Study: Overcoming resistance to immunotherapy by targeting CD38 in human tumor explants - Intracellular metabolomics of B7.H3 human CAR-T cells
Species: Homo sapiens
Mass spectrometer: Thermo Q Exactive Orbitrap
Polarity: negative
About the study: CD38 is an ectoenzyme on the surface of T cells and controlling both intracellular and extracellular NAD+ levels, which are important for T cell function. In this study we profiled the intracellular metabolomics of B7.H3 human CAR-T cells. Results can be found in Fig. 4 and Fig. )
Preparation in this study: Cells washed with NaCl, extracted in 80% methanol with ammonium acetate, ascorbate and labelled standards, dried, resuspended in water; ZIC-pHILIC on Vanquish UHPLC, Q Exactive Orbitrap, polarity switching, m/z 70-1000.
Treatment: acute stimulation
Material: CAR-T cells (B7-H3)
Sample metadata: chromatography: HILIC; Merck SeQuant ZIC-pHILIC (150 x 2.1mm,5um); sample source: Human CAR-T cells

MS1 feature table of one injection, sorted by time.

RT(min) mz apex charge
8.68 178.975 6.7e5 -
8.68 108.902 5.9e5 -
8.68 381.078 4.9e5 -
8.68 361.021 4.6e5 -
8.68 248.077 4.4e5 -
8.68 225.028 4.3e5 -
8.68 164.056 4.0e5 -
8.68 378.048 3.7e5 -
8.68 116.035 3.4e5 -
8.68 83.025 3.4e5 -
8.68 356.038 3.2e5 -
8.68 146.866 3.0e5 -
8.68 371.974 2.7e5 -
8.68 236.077 2.1e5 -
8.70 390.035 8.9e5 -
8.70 162.040 5.8e5 -
8.70 371.986 4.7e5 -
8.70 378.084 4.4e5 -
8.70 216.031 4.4e5 -
8.70 110.899 3.7e5 -
8.70 283.958 3.6e5 -
8.70 158.045 3.1e5 -
8.70 384.049 2.5e5 -
8.72 232.924 1.3e6 -
8.72 290.087 1.2e6 -
8.72 252.941 1.2e6 -
8.72 326.063 7.0e5 -
8.72 72.943 6.8e5 -
8.72 172.025 6.4e5 -
8.72 234.061 5.7e5 -
8.72 228.009 5.5e5 -
8.72 130.957 5.4e5 -
8.72 70.946 5.3e5 -
8.72 254.938 4.6e5 -
8.72 183.006 3.8e5 -
8.72 257.924 3.2e5 -
8.72 144.870 3.0e5 -
8.72 328.061 2.5e5 -
8.72 163.839 2.5e5 -
8.74 273.072 1.2e6 -
8.74 312.908 1.1e6 1
8.74 372.970 1.1e6 -
8.74 251.003 1.1e6 -
8.74 288.908 9.4e5 -
8.74 209.934 7.8e5 -
8.74 234.930 4.4e5 -
8.74 251.945 4.3e5 -
8.74 282.033 4.2e5 -
8.74 130.889 3.9e5 -
8.74 162.842 3.9e5 -
8.74 268.901 3.7e5 -
8.74 336.898 3.4e5 -
8.74 199.953 3.3e5 -
8.74 74.940 3.1e5 -
8.74 74.024 2.9e5 -
8.74 241.035 2.8e5 -
8.74 132.954 2.6e5 -
8.74 330.060 2.2e5 -
8.74 104.007 2.2e5 -
8.76 217.082 1.2e6 -
8.76 201.046 9.1e5 -
8.76 159.029 8.4e5 -
8.76 100.040 8.3e5 -
8.76 161.842 7.9e5 -
8.76 197.957 7.4e5 -
8.76 361.007 7.4e5 -
8.76 159.845 6.6e5 -
8.76 267.045 6.0e5 -
8.76 276.931 6.0e5 -
8.76 247.045 5.6e5 -
8.76 318.009 5.4e5 -
8.76 244.022 4.7e5 -
8.76 293.996 4.7e5 -
8.76 311.911 4.4e5 -
8.76 211.931 3.9e5 -
8.76 200.103 3.7e5 -
8.76 275.053 3.7e5 -
8.76 271.070 3.6e5 -
8.76 272.088 3.6e5 -
8.76 250.007 2.8e5 -
8.76 186.040 2.7e5 -
8.76 259.920 2.5e5 -
8.76 255.014 1.8e5 -
8.78 275.040 1.1e6 -
8.78 378.072 1.1e6 -
8.78 258.920 9.6e5 -
8.78 201.017 9.4e5 -
8.78 291.082 9.1e5 -
8.78 275.088 8.7e5 -
8.78 206.030 7.1e5 -
8.78 237.061 6.3e5 -
8.78 329.922 5.7e5 -
8.78 276.072 4.8e5 -
8.78 278.014 4.5e5 -
8.78 246.062 4.5e5 -
8.78 203.014 3.8e5 -
8.78 198.040 3.8e5 -
8.78 141.030 3.5e5 -
8.78 230.066 3.4e5 -
8.78 220.046 3.1e5 -
8.78 282.993 3.1e5 -
8.78 377.072 2.7e5 -
8.78 88.012 2.7e5 -
8.78 207.051 2.6e5 -
8.78 283.070 2.5e5 -
8.78 205.052 2.5e5 -
8.78 475.055 2.4e5 -
8.78 409.986 2.2e5 -
8.78 311.065 1.9e5 -
8.78 175.013 1.7e5 -
8.80 208.985 1.3e6 -
8.80 291.072 1.3e6 -
8.80 363.084 1.1e6 -
8.80 277.056 8.8e5 -
8.80 201.040 8.5e5 -
8.80 170.833 7.3e5 -
8.80 243.061 7.1e5 -
8.80 114.019 6.5e5 -
8.80 144.030 5.8e5 -
8.80 367.105 5.7e5 -
8.80 350.077 5.5e5 -
8.80 142.014 5.1e5 -
8.80 241.046 5.0e5 -
8.80 168.836 4.8e5 -
8.80 351.121 4.2e5 -
8.80 323.024 4.0e5 -
8.80 329.152 4.0e5 -
8.80 313.032 3.9e5 -
8.80 210.982 3.6e5 -
8.80 199.024 3.3e5 -
8.80 330.051 3.3e5 -
8.80 131.035 3.2e5 -
8.80 233.030 3.2e5 -
8.80 352.027 3.2e5 -
8.80 153.019 3.0e5 -
8.80 249.061 2.8e5 -
8.80 273.061 2.5e5 -
8.80 349.058 2.4e5 -
8.80 347.062 2.1e5 -
8.80 258.061 2.0e5 -
8.82 175.024 1.2e6 -
8.82 391.088 1.2e6 -
8.82 160.842 1.1e6 -
8.82 331.047 1.1e6 1
8.82 82.954 5.0e5 -
8.82 362.089 4.4e5 -
8.82 168.030 3.7e5 -
8.82 172.830 3.4e5 -
8.82 367.069 3.2e5 -
8.82 274.056 3.1e5 -
8.82 72.993 3.1e5 -
8.82 287.040 2.3e5 -
8.82 214.035 2.2e5 -
8.82 302.051 2.2e5 -
8.82 334.094 2.1e5 -
8.82 129.055 2.1e5 -
8.82 137.024 2.0e5 -
8.82 84.951 2.0e5 -
8.82 317.051 1.9e5 -
8.82 205.035 1.6e5 -
8.84 305.051 1.2e6 -
8.84 154.062 1.2e6 -
8.84 162.839 1.1e6 -
8.84 335.090 8.5e5 -
8.84 154.014 5.4e5 -
8.84 396.045 4.8e5 -
8.84 184.985 4.7e5 -
8.84 350.030 4.0e5 -
8.84 307.095 3.6e5 -
8.84 353.036 2.7e5 -
8.84 189.004 2.6e5 -
8.84 271.056 2.5e5 -
8.84 407.989 2.4e5 -
8.84 409.025 2.4e5 -
8.84 447.138 2.3e5 -
8.84 74.962 2.3e5 -
8.84 169.014 2.2e5 -
8.84 607.133 1.9e5 -
8.84 226.035 1.7e5 -
8.86 309.046 8.3e5 -
8.86 143.035 6.0e5 -
8.86 139.051 4.8e5 -
8.86 549.173 4.2e5 -
8.86 152.083 3.3e5 -
8.86 162.070 2.9e5 -
8.86 164.836 2.9e5 -
8.86 318.046 2.5e5 -
8.86 155.035 2.0e5 -
8.86 343.051 1.9e5 -
8.86 279.035 1.7e5 -
8.88 199.804 1.1e6 -
8.88 136.863 6.1e5 -
8.88 307.030 4.1e5 -
8.88 201.802 3.2e5 -
8.88 228.964 3.0e5 -
8.88 136.891 2.7e5 -
8.88 115.040 2.6e5 -
8.88 219.070 2.4e5 -
8.88 100.004 2.3e5 -
8.88 130.062 2.2e5 -
